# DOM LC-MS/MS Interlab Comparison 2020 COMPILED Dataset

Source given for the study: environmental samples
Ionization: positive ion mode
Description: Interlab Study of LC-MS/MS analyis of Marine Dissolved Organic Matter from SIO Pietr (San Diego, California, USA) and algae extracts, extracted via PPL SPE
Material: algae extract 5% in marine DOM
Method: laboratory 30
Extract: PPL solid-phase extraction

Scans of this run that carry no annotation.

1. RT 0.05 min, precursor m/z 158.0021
[125.0018,100.0]
[106.9913,34.1]
[97.0071,22.3]
[128.9500,10.4]
[146.9605,10.1]
[55.9344,9.3]
[78.9966,6.5]
[135.9447,5.5]
[153.9550,5.5]
[111.9676,3.6]
[148.0177,2.6]
[125.9603,2.4]
[129.9782,2.2]

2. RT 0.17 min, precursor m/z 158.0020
[125.0018,100.0]
[106.9913,36.0]
[97.0071,21.5]
[146.9605,9.5]
[128.9500,9.0]
[55.9344,8.8]
[78.9966,6.5]
[153.9550,5.4]
[135.9446,4.9]
[111.9677,3.8]
[148.0175,2.5]
[125.9602,2.2]
[129.9782,2.1]

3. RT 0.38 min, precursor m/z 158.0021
[125.0018,100.0]
[106.9913,37.4]
[97.0070,21.1]
[128.9500,10.5]
[55.9344,9.3]
[146.9604,9.1]
[78.9966,7.0]
[135.9446,5.1]
[153.9550,4.9]
[111.9677,3.2]
[148.0175,2.4]
[125.9603,2.2]

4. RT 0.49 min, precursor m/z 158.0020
[125.0018,100.0]
[106.9913,38.2]
[97.0071,21.4]
[128.9500,10.2]
[146.9605,8.3]
[55.9344,8.1]
[78.9966,7.2]
[153.9550,5.0]
[135.9447,4.8]
[111.9677,3.1]
[148.0177,2.3]

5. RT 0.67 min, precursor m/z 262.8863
[58.0651,100.0]
[126.0543,88.3]
[74.0597,82.7]
[244.1157,75.2]
[231.1328,70.8]
[84.0439,68.0]
[213.1221,60.4]
[102.0545,55.2]
[245.1130,53.6]
[144.0648,52.8]
[111.0434,52.5]
[110.0594,49.6]
[98.0595,49.3]
[138.0543,48.4]
[83.0487,44.5]
[128.0700,43.3]
[140.0698,42.7]
[116.0701,41.7]
[168.0644,41.5]
[70.0648,40.5]
[60.0444,39.2]
[195.1123,37.8]

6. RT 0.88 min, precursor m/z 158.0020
[125.0019,100.0]
[106.9914,66.3]
[97.0071,19.3]
[78.9966,11.5]
[128.9500,4.5]
[58.0651,4.4]
[55.9344,3.3]
[98.0595,3.1]
[111.9676,2.7]
[158.0019,2.4]
[135.9448,2.3]
[146.9606,2.3]
[63.0020,2.0]

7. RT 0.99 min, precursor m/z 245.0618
[72.0804,100.0]
[245.0613,13.5]

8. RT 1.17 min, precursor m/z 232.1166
[111.0433,100.0]
[140.0697,90.7]
[98.0594,62.6]
[232.1141,59.6]
[129.0538,50.5]
[104.0699,42.2]
[85.0278,40.8]
[128.0697,38.3]
[83.0486,38.3]
[172.0956,37.0]
[84.0438,35.3]
[214.1057,34.4]
[126.0542,31.5]
[196.0957,29.9]
[141.0537,28.8]
[208.9536,26.9]
[113.0590,25.0]
[182.0800,22.9]
[200.0903,20.7]
[154.0853,20.3]
[110.0593,19.7]
[155.0691,18.9]

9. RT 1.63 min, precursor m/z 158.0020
[125.0018,100.0]
[106.9913,47.4]
[97.0071,21.2]
[98.0595,9.7]
[78.9966,8.9]
[128.9500,6.0]
[55.9344,4.7]
[146.9605,4.1]
[140.0697,3.5]
[135.9447,3.1]
[153.9549,2.3]

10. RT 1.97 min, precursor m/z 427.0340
[427.0338,100.0]
[269.1117,46.0]
[271.1273,20.0]
[299.1223,5.9]
[285.1067,3.4]
[300.1302,2.7]
[212.0542,2.7]
[241.1168,2.6]
[244.0801,2.6]
[213.0862,2.4]
[283.1271,2.3]
[253.1175,2.0]
[239.1018,1.9]
[257.0757,1.8]
[223.1060,1.7]
[197.0544,1.6]
[223.0708,1.6]
[251.1021,1.5]
[237.0856,1.3]
[209.0911,1.3]
[212.0777,1.2]
[140.0697,1.2]

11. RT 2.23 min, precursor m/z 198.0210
[166.0853,100.0]
[198.0208,93.4]
[151.0620,12.4]
[180.0104,6.7]
[123.0671,3.1]
[112.0750,2.7]
[180.1370,2.5]
[120.0438,2.4]

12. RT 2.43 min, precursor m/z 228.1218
[168.1010,100.0]
[228.1202,96.0]
[122.0957,43.7]
[88.0388,18.1]
[126.0543,17.8]
[150.0906,15.2]
[80.0490,11.7]
[210.1108,9.9]
[95.0850,9.7]
[182.1164,8.3]
[210.0753,8.0]
[183.1121,7.7]
[186.1477,7.6]
[210.1661,7.2]
[72.0804,6.4]
[210.1467,5.9]
[84.0439,5.7]
[123.0797,5.6]
[196.0939,5.3]
[118.0855,5.0]
[81.0695,4.7]
[96.0803,4.7]

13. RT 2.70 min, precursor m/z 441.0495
[441.0492,100.0]
[283.1272,41.1]
[285.1429,21.9]
[313.1375,6.6]
[299.1221,3.9]
[226.0696,3.6]
[223.1062,3.4]
[253.1166,2.9]
[258.0960,2.6]
[211.0696,2.4]
[227.1010,2.4]
[314.1454,2.3]
[267.1325,2.3]
[265.1171,2.1]
[271.0899,2.0]
[237.0861,1.9]
[241.1164,1.8]
[297.1435,1.8]
[237.1215,1.6]
[426.0234,1.5]
[226.0932,1.5]
[251.1011,1.4]

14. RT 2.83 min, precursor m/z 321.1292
[303.1318,100.0]
[289.1171,35.2]
[271.1064,20.7]
[259.1427,17.7]
[277.1533,17.5]
[303.0937,16.8]
[178.1092,16.7]
[261.1209,16.1]
[275.1364,14.7]
[289.0810,13.7]
[304.1166,13.5]
[275.0995,13.3]
[234.1114,10.9]
[303.1676,7.1]
[127.0384,5.9]
[245.1268,5.5]
[159.0795,5.2]
[286.1035,5.2]
[289.1478,5.0]
[107.0850,5.0]
[124.0749,4.5]
[188.1058,4.5]

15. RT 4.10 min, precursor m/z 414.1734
[379.1371,100.0]
[397.1492,61.6]
[361.1258,61.4]
[333.1314,56.2]
[351.1417,40.8]
[319.1158,33.8]
[301.1053,33.1]
[379.0898,30.3]
[365.1219,30.2]
[337.1276,29.9]
[315.1204,28.6]
[347.1104,26.8]
[273.1106,24.8]
[287.1266,21.0]
[351.1046,19.7]
[361.1640,19.5]
[305.1002,18.6]
[259.0958,18.5]
[287.0900,18.2]
[215.1057,18.0]
[397.1079,16.5]
[305.1368,16.3]

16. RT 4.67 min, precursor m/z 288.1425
[101.0592,100.0]
[239.0900,79.9]
[111.0434,31.5]
[221.0797,15.9]
[271.1161,14.7]
[253.1060,13.3]
[151.0746,13.0]
[193.0850,11.1]
[211.0953,9.7]
[75.0437,9.5]
[203.0691,9.5]
[225.1102,8.1]
[100.0752,6.9]
[165.0897,6.6]
[207.1005,6.3]
[253.1410,6.1]
[224.0898,5.7]
[93.0693,5.0]
[153.0542,4.9]
[235.1318,4.9]
[109.0644,4.3]
[113.0590,4.0]

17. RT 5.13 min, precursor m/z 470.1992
[435.1649,100.0]
[417.1482,56.6]
[453.1787,56.3]
[375.1429,52.6]
[421.1525,51.1]
[357.1320,45.4]
[403.1380,42.9]
[389.1584,38.0]
[407.1729,34.1]
[329.1360,28.1]
[297.1105,27.9]
[311.1259,27.7]
[385.1273,27.6]
[315.1212,27.5]
[347.1467,24.6]
[339.1214,24.4]
[301.1057,23.3]
[269.1155,22.1]
[343.1157,22.1]
[343.1511,21.1]
[109.0643,21.0]
[371.1469,20.9]

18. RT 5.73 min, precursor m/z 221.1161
[137.0954,100.0]
[221.1142,86.1]
[163.0744,36.2]
[161.0952,24.9]
[121.0641,24.0]
[95.0850,22.1]
[85.0279,20.5]
[179.1056,16.4]
[175.1108,14.6]
[203.1052,13.3]
[133.1005,10.7]
[161.0587,9.4]
[119.0849,6.9]
[135.0795,6.8]
[133.0643,6.8]
[147.0796,6.7]
[105.0695,6.0]
[147.1160,5.3]
[193.1207,4.9]
[93.0695,4.6]
[193.0846,4.5]
[61.0106,4.5]

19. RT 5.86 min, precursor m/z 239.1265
[125.0954,100.0]
[179.1056,90.7]
[239.1248,89.5]
[137.0954,83.1]
[85.0279,78.6]
[221.1158,72.5]
[161.0951,43.7]
[95.0850,39.2]
[197.1159,34.0]
[107.0849,33.6]
[179.0697,32.6]
[139.0746,32.4]
[163.0743,32.4]
[97.0643,32.1]
[207.1003,28.6]
[203.1055,25.1]
[153.0902,24.1]
[193.1213,23.7]
[119.0849,21.7]
[133.1002,20.6]
[109.0642,20.3]
[111.0433,20.1]

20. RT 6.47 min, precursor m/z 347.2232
[347.2244,100.0]
[95.0850,13.3]
[287.1266,13.1]
[119.0849,11.6]
[273.1449,10.2]
[81.0695,9.8]
[241.1209,9.5]
[329.1733,9.0]
[301.1423,9.0]
[83.0850,8.9]
[227.1061,8.8]
[269.1156,8.6]
[97.1006,8.6]
[109.1006,8.5]
[329.1366,8.5]
[189.1627,8.0]
[287.1627,7.9]
[315.1225,7.8]
[255.0994,7.3]
[69.0696,7.3]
[107.0848,7.2]
[145.1027,7.0]

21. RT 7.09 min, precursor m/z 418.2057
[369.1542,100.0]
[135.0797,90.9]
[351.1411,82.1]
[291.1209,74.9]
[323.1472,70.6]
[337.1263,61.5]
[277.1055,60.9]
[309.1314,60.2]
[167.0695,55.6]
[231.1003,53.8]
[341.1583,52.3]
[259.0946,52.2]
[189.0899,50.2]
[119.0849,46.7]
[207.1000,46.0]
[295.1159,45.9]
[319.1156,45.8]
[401.1887,44.7]
[217.0854,43.9]
[235.0941,43.7]
[155.0697,43.3]
[245.1159,42.1]

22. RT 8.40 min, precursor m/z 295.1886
[295.1869,100.0]
[263.1627,77.5]
[235.1676,46.4]
[235.1306,19.8]
[245.1522,17.8]
[203.1055,17.6]
[277.1784,17.4]
[263.1269,16.9]
[217.1211,16.1]
[95.0850,15.5]
[107.0849,15.5]
[175.1107,15.4]
[217.1570,14.7]
[121.1005,14.3]
[147.1160,14.1]
[119.0848,13.6]
[81.0694,13.2]
[133.1005,12.9]
[123.0796,12.9]
[109.1006,11.7]
[161.0951,11.6]
[167.0695,11.2]

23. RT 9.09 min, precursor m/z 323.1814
[323.1830,100.0]
[291.1958,10.0]
[81.0695,8.2]
[291.1596,8.2]
[133.1005,7.4]
[121.1005,7.2]
[231.1363,7.1]
[95.0849,7.0]
[135.1161,6.9]
[273.1852,6.1]
[93.0692,6.0]
[305.2111,5.6]
[109.1005,5.5]
[120.0799,5.5]
[287.2007,5.4]
[171.1154,5.3]
[107.0849,5.1]
[119.0847,5.0]
[69.0696,4.7]
[245.1521,4.7]
[109.0643,4.6]
[83.0488,4.6]

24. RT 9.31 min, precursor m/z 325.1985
[325.1960,100.0]
[275.1623,37.8]
[95.0849,37.4]
[109.1006,31.2]
[247.1681,29.2]
[293.1727,27.5]
[121.1005,27.2]
[107.0851,24.3]
[81.0695,24.2]
[137.0953,22.7]
[119.0848,21.7]
[123.0797,21.5]
[135.1161,20.3]
[125.0954,20.2]
[69.0695,19.3]
[111.0798,18.7]
[57.0699,18.2]
[133.1005,18.2]
[93.0693,18.2]
[233.1512,18.2]
[275.1984,18.1]
[289.2143,18.0]

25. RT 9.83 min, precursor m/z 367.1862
[367.1890,100.0]
[303.1938,62.6]
[95.0850,55.5]
[285.1830,52.5]
[109.1006,51.9]
[121.1005,50.6]
[81.0695,47.3]
[107.0849,37.3]
[69.0696,36.9]
[133.1004,36.9]
[335.2198,34.8]
[317.2460,34.7]
[119.0847,33.9]
[257.1883,32.9]
[135.1160,32.3]
[317.2089,30.7]
[123.1161,30.3]
[159.1161,27.5]
[145.1003,27.4]
[93.0693,26.6]
[147.1161,25.0]
[131.0851,24.8]

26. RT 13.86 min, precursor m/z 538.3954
[538.3953,100.0]
[282.2750,26.4]
[283.2810,24.2]
[281.2936,8.5]
[299.3040,7.1]
[300.3073,6.2]
[129.9847,5.6]
[265.9612,4.2]
[90.9744,2.8]
[158.9607,1.7]
[226.9498,1.5]
[197.9741,1.3]
[301.0580,0.8]
[299.0602,0.7]
[398.1550,0.7]
[328.0765,0.7]
[300.0580,0.6]
[283.3112,0.6]
[62.9803,0.6]
[283.3271,0.5]
[71.0838,0.5]

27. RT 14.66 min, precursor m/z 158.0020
[125.0018,100.0]
[106.9913,51.7]
[97.0071,21.0]
[78.9966,10.4]
[112.1114,6.7]
[148.0175,5.8]
[128.9500,4.2]
[130.0073,3.5]
[55.9344,3.2]
[158.0020,3.1]
[146.9604,2.4]
[86.0958,2.3]

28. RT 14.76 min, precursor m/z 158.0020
[125.0018,100.0]
[106.9913,43.9]
[97.0071,20.9]
[78.9966,7.9]
[148.0176,6.4]
[128.9500,6.1]
[55.9344,4.6]
[146.9605,4.3]
[112.1113,3.9]
[135.9446,3.3]
[153.9550,2.8]
[130.0072,2.6]

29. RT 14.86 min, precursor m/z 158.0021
[125.0018,100.0]
[106.9913,36.6]
[97.0071,22.1]
[128.9500,8.3]
[146.9604,7.8]
[55.9344,7.5]
[78.9966,7.1]
[148.0176,5.5]
[135.9447,4.2]
[153.9549,4.2]
[112.1113,2.8]
[111.9677,2.7]
[130.0072,2.2]

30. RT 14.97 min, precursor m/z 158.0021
[125.0018,100.0]
[106.9913,35.6]
[97.0071,21.8]
[146.9605,11.0]
[128.9500,10.6]
[55.9344,10.3]
[78.9966,6.4]
[153.9550,6.0]
[135.9447,5.3]
[148.0176,4.1]
[111.9677,3.5]
[125.9603,2.5]
[129.9782,2.5]
[90.9472,2.1]
